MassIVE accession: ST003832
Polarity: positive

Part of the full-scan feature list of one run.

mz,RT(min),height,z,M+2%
336.087,8.77,3.7e5,1,-
362.083,8.77,8.5e4,-,-
366.132,8.77,7.2e4,-,-
334.124,8.77,7.0e4,-,-
248.169,8.77,7.0e4,-,-
177.160,8.77,6.8e4,-,-
176.080,8.77,6.4e4,-,-
469.198,8.77,6.0e4,-,-
258.128,8.80,3.2e5,-,-
175.073,8.80,3.1e5,1,-
258.217,8.80,2.6e5,-,-
176.092,8.80,2.3e5,-,-
122.071,8.80,1.2e5,-,-
166.062,8.80,7.1e4,-,-
312.120,8.80,7.0e4,-,-
463.144,8.80,5.7e4,-,-
175.090,8.80,5.1e4,-,-
721.505,8.80,4.4e4,-,-
294.108,8.82,3.3e5,-,-
499.216,8.82,2.8e5,1,-
405.209,8.82,1.6e5,-,-
165.095,8.82,8.9e4,-,-
120.044,8.82,8.2e4,-,-
239.149,8.82,8.1e4,-,-
230.095,8.82,6.8e4,-,-
440.916,8.82,6.0e4,-,-
652.250,8.82,5.3e4,-,-
110.289,8.82,5.1e4,-,-
318.078,8.82,4.9e4,-,-
170.118,8.82,4.9e4,-,-
142.086,8.82,4.8e4,-,-
192.108,8.82,4.7e4,-,-
241.154,8.82,4.5e4,-,-
119.045,8.85,2.1e5,-,-
488.235,8.85,5.0e4,-,-
460.110,8.85,4.6e4,-,-
74.013,8.85,4.5e4,-,-
157.097,8.85,4.4e4,-,-
285.104,8.87,1.1e5,-,-
223.092,8.87,9.4e4,-,-
